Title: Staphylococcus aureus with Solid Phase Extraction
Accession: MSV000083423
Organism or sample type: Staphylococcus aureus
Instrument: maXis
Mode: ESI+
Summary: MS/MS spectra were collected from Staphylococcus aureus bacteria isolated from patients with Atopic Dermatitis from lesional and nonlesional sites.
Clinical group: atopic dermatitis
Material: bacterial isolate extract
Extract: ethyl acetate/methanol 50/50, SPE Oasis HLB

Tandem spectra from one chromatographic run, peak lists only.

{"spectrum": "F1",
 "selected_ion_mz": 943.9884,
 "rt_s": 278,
 "productMz": [422.943,425.165,545.960,593.072,636.073,715.691,726.736,775.406,789.984,823.021,841.403,874.033,900.605,943.991],
 "height": [1,5,4,4,3,2,4,3,4,3,7,6,1,100]}

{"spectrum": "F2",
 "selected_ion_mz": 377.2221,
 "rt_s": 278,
 "productMz": [211.142,226.016,261.155,282.951,294.949,314.867,318.055,320.174,321.055,331.182,334.956,341.125,355.160,375.148,377.218],
 "height": [9,8,10,11,16,8,17,11,8,19,14,9,7,4,100]}

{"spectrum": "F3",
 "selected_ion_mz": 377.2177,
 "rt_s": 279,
 "productMz": [224.022,321.964,335.035,375.223,377.219],
 "height": [5,19,17,8,100]}

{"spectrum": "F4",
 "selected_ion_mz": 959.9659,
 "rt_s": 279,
 "productMz": [227.989,228.103,261.224,307.182,321.931,344.883,357.140,423.359,432.955,441.386,468.276,520.853,657.960,866.671,902.005,943.162,957.998,959.970],
 "height": [13,15,10,13,17,14,16,14,18,10,15,19,16,13,14,14,27,100]}

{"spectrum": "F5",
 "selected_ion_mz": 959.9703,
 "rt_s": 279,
 "productMz": [215.136,235.152,289.092,327.810,328.973,342.897,353.910,442.384,453.943,454.913,463.957,480.481,566.956,633.021,861.057,957.978,958.011,959.962],
 "height": [13,14,20,16,14,11,13,14,19,10,11,11,20,11,11,32,31,100]}

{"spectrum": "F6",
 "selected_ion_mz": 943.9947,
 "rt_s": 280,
 "productMz": [245.109,315.104,531.235,617.400,675.357,912.971,929.493,941.469,943.992],
 "height": [3,11,6,8,5,6,3,7,100]}

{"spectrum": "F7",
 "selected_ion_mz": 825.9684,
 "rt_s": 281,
 "productMz": [163.075,245.899,265.900,271.929,315.877,337.902,357.918,358.884,432.896,451.912,469.915,486.132,545.034,561.909,642.265,693.914,695.933,825.964],
 "height": [6,6,8,6,11,7,6,7,6,10,6,7,6,10,7,8,6,100]}

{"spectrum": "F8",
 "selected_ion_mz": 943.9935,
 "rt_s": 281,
 "productMz": [177.169,203.130,273.092,284.255,383.216,443.371,465.864,521.924,565.959,890.030,943.990],
 "height": [13,4,16,9,18,11,6,7,13,10,100]}

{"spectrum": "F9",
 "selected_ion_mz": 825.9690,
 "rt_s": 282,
 "productMz": [170.966,221.952,226.866,230.908,254.930,333.012,357.901,411.921,469.930,513.010,565.158,582.775,655.014,657.978,683.252,693.843,714.582,825.971],
 "height": [14,13,13,14,12,19,15,10,20,10,9,11,11,14,11,16,12,100]}

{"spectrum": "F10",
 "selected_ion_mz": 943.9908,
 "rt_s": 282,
 "productMz": [163.153,187.151,247.210,261.221,312.283,356.192,423.361,424.369,441.374,442.348,442.382,459.387,525.324,556.124,599.423,763.484,823.753,943.987],
 "height": [25,15,14,10,13,12,12,8,37,9,35,8,8,16,28,13,9,100]}

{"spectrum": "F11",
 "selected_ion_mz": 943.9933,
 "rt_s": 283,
 "productMz": [109.104,129.055,156.078,161.131,247.196,285.253,305.071,309.266,330.210,341.096,405.361,423.333,441.370,443.391,599.359,599.396,774.609,943.994],
 "height": [15,19,13,11,15,14,11,12,14,11,16,12,49,12,11,15,13,100]}

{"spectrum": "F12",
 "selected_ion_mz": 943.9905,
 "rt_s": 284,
 "productMz": [141.014,163.044,171.064,204.186,219.172,229.198,247.204,313.138,423.362,441.362,445.164,600.402,635.413,689.015,730.361,782.499,797.464,943.990],
 "height": [6,8,8,9,8,7,6,7,20,6,6,8,6,6,6,6,5,100]}

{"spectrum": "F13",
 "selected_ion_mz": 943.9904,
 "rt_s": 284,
 "productMz": [133.027,187.151,197.047,207.186,247.205,255.201,262.833,319.120,424.362,441.374,442.359,605.448,635.425,636.429,643.606,655.123,901.948,943.985],
 "height": [5,4,5,4,7,5,5,5,9,7,3,3,4,4,6,6,5,100]}

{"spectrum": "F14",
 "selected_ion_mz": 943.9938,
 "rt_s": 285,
 "productMz": [111.037,219.179,232.090,298.887,299.109,347.156,349.241,365.987,422.201,424.977,430.849,442.385,486.793,582.677,620.321,940.396,941.471,943.993],
 "height": [11,11,8,7,6,6,4,6,5,7,7,10,11,6,5,7,8,100]}

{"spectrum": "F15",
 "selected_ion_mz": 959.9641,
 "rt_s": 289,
 "productMz": [204.916,308.215,313.264,337.208,365.024,383.925,445.944,463.067,492.077,570.149,602.026,740.955,746.010,843.978,882.934,957.941,957.991,959.967],
 "height": [13,17,22,14,24,14,20,19,14,15,15,22,23,14,13,18,43,100]}

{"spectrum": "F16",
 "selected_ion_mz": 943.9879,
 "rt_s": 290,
 "productMz": [239.036,311.011,393.056,459.167,553.031,567.270,568.150,596.867,707.766,820.634,833.657,912.423,941.507,943.990],
 "height": [3,6,4,8,4,6,4,6,5,7,8,3,4,100]}

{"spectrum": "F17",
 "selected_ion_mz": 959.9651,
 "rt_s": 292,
 "productMz": [208.971,209.100,284.915,304.914,324.822,339.145,339.226,349.340,505.148,565.173,569.138,667.051,747.830,749.464,922.027,957.986,958.042,959.964],
 "height": [12,10,14,18,16,16,11,11,12,11,11,10,15,11,15,31,13,100]}

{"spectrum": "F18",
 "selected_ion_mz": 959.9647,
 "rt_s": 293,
 "productMz": [237.086,292.080,489.934,498.086,507.100,545.957,559.123,643.018,643.160,712.760,768.980,789.969,817.484,879.214,902.003,913.917,957.978,959.959],
 "height": [16,21,14,13,15,17,15,21,11,12,10,9,9,19,10,27,32,100]}

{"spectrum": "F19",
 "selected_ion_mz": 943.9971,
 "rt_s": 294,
 "productMz": [222.049,285.075,454.932,457.375,476.172,506.795,567.612,581.372,659.092,821.049,843.225,848.145,887.062,901.993,944.000],
 "height": [10,9,12,5,10,5,6,12,7,7,2,4,4,8,100]}

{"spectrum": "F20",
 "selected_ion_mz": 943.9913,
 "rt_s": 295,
 "productMz": [405.193,439.319,472.914,473.330,480.993,485.800,597.363,675.082,748.047,760.473,768.902,859.271,881.987,882.998,900.626,913.418,923.114,943.995],
 "height": [6,13,8,7,12,8,7,5,5,10,10,5,4,10,13,12,3,100]}

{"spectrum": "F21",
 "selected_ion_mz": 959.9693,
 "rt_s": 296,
 "productMz": [228.912,243.001,246.922,247.150,296.903,310.921,458.156,480.455,550.744,565.931,702.343,709.449,756.301,840.211,868.931,900.865,957.987,959.959],
 "height": [20,12,15,15,11,17,11,17,10,16,11,12,17,11,12,15,19,100]}

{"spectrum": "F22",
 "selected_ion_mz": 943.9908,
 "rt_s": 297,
 "productMz": [214.119,265.019,304.897,356.965,532.920,552.326,562.931,620.720,622.036,746.326,767.052,843.620,878.783,904.872,941.549,943.985],
 "height": [10,8,7,5,5,5,5,5,5,4,3,5,3,4,2,100]}

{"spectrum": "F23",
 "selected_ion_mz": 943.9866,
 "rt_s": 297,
 "productMz": [186.056,222.878,331.142,452.289,491.806,515.062,591.052,614.006,630.103,678.019,874.887,884.866,914.793,943.988],
 "height": [3,8,2,7,3,3,7,9,4,10,4,5,5,100]}

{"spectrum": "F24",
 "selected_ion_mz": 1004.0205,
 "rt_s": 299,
 "productMz": [346.813,397.253,429.181,467.208,512.708,537.714,629.184,649.985,850.661,902.012,938.834,943.893,944.005,944.982,962.960],
 "height": [27,11,16,16,11,13,13,14,9,10,4,11,100,11,13]}

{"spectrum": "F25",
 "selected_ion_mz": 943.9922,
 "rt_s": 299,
 "productMz": [323.883,365.919,376.026,392.814,473.282,480.986,504.833,556.150,565.039,790.883,912.884,920.032,943.994],
 "height": [4,7,5,8,10,12,5,3,4,10,3,5,100]}

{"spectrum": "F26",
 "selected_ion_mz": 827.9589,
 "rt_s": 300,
 "productMz": [210.863,212.163,213.926,241.953,245.891,247.931,434.933,439.215,459.942,512.752,581.923,592.949,693.946,696.984,699.460,825.963,826.095,827.958],
 "height": [8,6,11,6,22,9,6,6,7,9,22,5,10,7,6,100,6,43]}

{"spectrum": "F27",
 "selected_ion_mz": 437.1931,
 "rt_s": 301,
 "productMz": [131.923,299.242,303.115,304.114,361.233,364.708,367.264,378.235,433.021,437.190],
 "height": [13,8,15,14,13,5,6,11,9,100]}

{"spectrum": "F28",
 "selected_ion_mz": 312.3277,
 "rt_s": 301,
 "productMz": [210.923,237.123,312.325],
 "height": [11,4,100]}

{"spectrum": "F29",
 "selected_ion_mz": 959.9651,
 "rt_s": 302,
 "productMz": [80.948,352.109,357.912,422.174,483.279,523.457,527.961,703.031,733.939,765.991,806.934,824.002,901.968,957.824,957.990],
 "height": [90,46,56,39,18,62,57,57,44,46,72,57,85,29,100]}

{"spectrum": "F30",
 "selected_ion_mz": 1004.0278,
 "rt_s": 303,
 "productMz": [326.905,378.833,383.847,514.259,518.947,599.060,667.336,763.849,769.976,943.670,943.987,944.790,945.003,946.008,947.746,968.841],
 "height": [22,15,5,7,17,30,6,9,14,15,100,16,43,27,7,6]}

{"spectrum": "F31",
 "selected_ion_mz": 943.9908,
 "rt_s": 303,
 "productMz": [344.173,418.765,452.199,489.743,538.484,737.710,777.256,829.046,845.026,896.279,899.980,922.011,944.000],
 "height": [5,7,5,9,4,6,3,10,4,8,6,7,100]}

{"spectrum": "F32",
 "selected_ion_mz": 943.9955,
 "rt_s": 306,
 "productMz": [279.160,528.039,593.004,637.010,673.263,748.880,788.290,812.742,819.849,860.908,880.146,902.045,903.946,906.065,909.233,925.930,943.988],
 "height": [6,11,6,6,5,4,4,3,7,7,7,5,3,2,5,4,100]}

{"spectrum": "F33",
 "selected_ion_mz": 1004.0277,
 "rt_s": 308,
 "productMz": [310.930,359.072,426.177,426.889,510.469,555.291,595.157,695.017,731.125,744.219,938.563,941.053,943.981,944.904,944.974,945.145,945.944,946.008],
 "height": [11,12,11,12,13,12,6,13,7,10,10,9,100,7,21,12,9,11]}

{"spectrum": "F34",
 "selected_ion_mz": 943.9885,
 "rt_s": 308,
 "productMz": [216.865,306.875,313.164,317.340,396.799,442.367,493.199,567.969,568.068,630.909,631.039,770.414,800.773,943.988],
 "height": [4,5,10,2,7,3,2,5,5,4,3,4,2,100]}

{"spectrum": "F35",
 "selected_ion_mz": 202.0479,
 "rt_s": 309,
 "productMz": [82.026,132.988,167.140,197.999],
 "height": [32,70,100,75]}

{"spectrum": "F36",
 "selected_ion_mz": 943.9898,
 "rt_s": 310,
 "productMz": [171.068,222.875,347.170,389.065,475.241,559.086,615.974,713.530,826.907,831.954,922.013,941.490,943.996],
 "height": [6,2,5,6,2,5,4,2,5,8,5,7,100]}

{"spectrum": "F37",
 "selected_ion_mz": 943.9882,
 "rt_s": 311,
 "productMz": [112.051,136.931,317.897,434.809,437.193,438.206,504.658,571.197,653.039,715.281,728.753,738.712,839.466,842.131,942.258,942.464,943.988],
 "height": [24,6,14,16,28,8,11,20,6,12,7,6,8,14,11,9,100]}

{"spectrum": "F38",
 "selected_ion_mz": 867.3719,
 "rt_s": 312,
 "productMz": [437.193,453.122,453.168,454.169,455.165,456.174],
 "height": [3,7,100,26,23,3]}

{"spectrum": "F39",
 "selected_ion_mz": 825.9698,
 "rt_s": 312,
 "productMz": [173.076,334.060,355.911,377.012,411.243,413.186,437.187,538.515,570.201,581.939,582.923,583.941,596.107,685.188,693.917,693.948,721.067,825.970],
 "height": [23,19,21,15,11,14,61,13,11,22,12,18,18,15,12,11,11,100]}

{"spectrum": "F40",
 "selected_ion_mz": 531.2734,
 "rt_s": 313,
 "productMz": [91.052,104.062,113.058,118.084,119.086,120.086,133.066,177.094,199.107,235.146,243.096,244.102,263.127,264.132,307.114,397.201,411.179,531.272],
 "height": [4,4,4,6,100,15,19,5,4,4,4,4,17,8,4,7,16,34]}

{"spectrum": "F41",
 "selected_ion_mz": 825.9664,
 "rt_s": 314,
 "productMz": [229.905,254.934,265.899,287.978,315.908,333.908,370.974,412.261,437.142,437.191,469.925,537.472,579.893,582.953,679.738,693.944,695.944,825.976],
 "height": [10,25,7,11,21,13,8,8,10,35,13,10,11,12,11,10,9,100]}

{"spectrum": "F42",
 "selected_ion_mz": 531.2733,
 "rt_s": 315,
 "productMz": [91.058,119.085,120.086,133.043,133.064,213.037,235.164,243.108,243.134,263.093,263.125,275.086,396.985,397.198,398.209,411.180,487.144,531.265],
 "height": [8,100,14,7,32,6,8,6,8,8,25,6,6,13,7,11,8,31]}

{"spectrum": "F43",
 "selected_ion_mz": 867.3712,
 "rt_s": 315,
 "productMz": [437.196,453.164,454.170,455.158],
 "height": [4,100,24,20]}

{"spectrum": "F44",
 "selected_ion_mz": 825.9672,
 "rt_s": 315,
 "productMz": [185.015,185.167,230.926,243.895,245.886,265.904,342.878,358.904,437.202,469.918,545.946,563.738,581.938,693.941,784.227,792.013,806.957,825.962],
 "height": [8,8,8,8,10,9,8,8,65,25,12,14,14,12,10,9,11,100]}

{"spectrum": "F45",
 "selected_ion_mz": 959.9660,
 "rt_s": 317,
 "productMz": [329.004,419.150,480.479,482.967,517.198,577.688,578.270,581.106,637.045,677.974,790.012,805.975,817.978,825.935,826.985,883.730,957.982,959.963],
 "height": [9,9,11,13,7,14,11,13,12,12,12,16,11,16,11,13,38,100]}

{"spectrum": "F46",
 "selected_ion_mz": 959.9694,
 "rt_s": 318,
 "productMz": [252.934,336.907,424.986,438.179,516.898,698.869,715.942,754.028,767.198,882.248,893.499,897.322,911.927,921.338,951.608,957.964,958.029,959.965],
 "height": [13,27,19,13,12,15,11,21,7,14,20,9,25,15,12,33,22,100]}

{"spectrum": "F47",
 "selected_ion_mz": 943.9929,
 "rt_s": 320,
 "productMz": [324.066,340.861,392.811,393.113,455.177,620.288,642.309,642.571,659.598,675.010,683.005,886.386,917.041,940.217,943.995],
 "height": [4,8,9,9,8,5,3,5,2,6,3,4,4,3,100]}

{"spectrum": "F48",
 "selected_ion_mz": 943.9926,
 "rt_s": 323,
 "productMz": [239.077,380.209,613.729,661.243,845.901,859.062,870.768,883.949,885.192,909.925,928.791,943.995],
 "height": [6,4,5,6,2,8,4,3,3,6,4,100]}

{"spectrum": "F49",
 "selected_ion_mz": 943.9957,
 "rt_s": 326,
 "productMz": [164.935,278.995,476.175,594.924,598.047,639.047,653.752,721.841,728.908,776.319,943.999],
 "height": [10,8,10,11,9,7,5,7,9,12,100]}

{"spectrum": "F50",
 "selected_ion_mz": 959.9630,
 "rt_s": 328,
 "productMz": [148.958,304.857,447.939,472.932,557.040,569.594,570.998,700.719,700.914,713.957,755.889,761.041,825.977,838.983,870.982,916.936,958.001,959.972],
 "height": [18,15,19,12,11,15,10,9,24,17,13,21,10,12,13,10,56,100]}

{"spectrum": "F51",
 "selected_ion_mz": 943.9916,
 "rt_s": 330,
 "productMz": [228.055,234.850,393.002,435.198,530.270,756.774,800.578,835.083,858.756,877.378,885.881,901.978,905.288,918.329,943.979],
 "height": [9,6,8,8,5,7,6,5,5,8,4,3,5,2,100]}

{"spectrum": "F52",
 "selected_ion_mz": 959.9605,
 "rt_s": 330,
 "productMz": [200.094,261.849,280.050,370.961,486.900,513.029,604.256,646.883,713.975,723.670,771.306,877.863,934.652,957.992,959.970],
 "height": [14,18,8,12,12,11,7,19,9,12,7,11,10,29,100]}

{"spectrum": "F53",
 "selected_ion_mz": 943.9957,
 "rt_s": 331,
 "productMz": [239.026,405.018,409.151,437.183,637.010,772.903,838.904,940.051,943.989],
 "height": [7,5,5,4,3,6,9,8,100]}

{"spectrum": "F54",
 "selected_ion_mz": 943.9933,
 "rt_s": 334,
 "productMz": [164.940,250.807,423.203,438.884,654.872,726.912,744.170,746.493,787.171,789.941,903.946,943.996],
 "height": [11,18,10,12,8,5,6,4,9,8,6,100]}

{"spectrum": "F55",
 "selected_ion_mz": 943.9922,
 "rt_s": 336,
 "productMz": [200.197,373.139,417.140,453.251,471.269,571.714,576.852,719.221,740.925,881.182,886.110,943.986],
 "height": [20,17,18,10,15,7,11,11,7,9,9,100]}

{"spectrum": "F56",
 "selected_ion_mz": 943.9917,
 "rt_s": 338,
 "productMz": [84.962,207.028,287.255,299.870,325.274,432.900,434.990,662.675,719.882,767.507,826.869,848.995,854.002,943.984],
 "height": [14,13,9,10,9,11,11,7,11,5,8,3,5,100]}

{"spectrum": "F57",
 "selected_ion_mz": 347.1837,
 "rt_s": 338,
 "productMz": [131.071,262.982,347.182],
 "height": [19,14,100]}

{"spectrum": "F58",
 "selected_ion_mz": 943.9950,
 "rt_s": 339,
 "productMz": [188.195,201.117,238.848,405.130,471.735,546.739,588.651,596.006,695.390,746.353,839.038,881.014,883.418,943.990],
 "height": [5,12,11,11,4,7,9,7,9,11,7,9,3,100]}

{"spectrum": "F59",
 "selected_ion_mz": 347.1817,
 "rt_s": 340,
 "productMz": [225.209,247.166,257.162,264.991,286.833,302.922,347.185],
 "height": [12,12,9,19,17,12,100]}

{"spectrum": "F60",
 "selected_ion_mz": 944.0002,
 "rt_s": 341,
 "productMz": [226.941,282.997,304.018,481.670,537.006,803.105,918.943,921.990,942.148,943.992],
 "height": [4,8,9,4,5,7,5,13,6,100]}
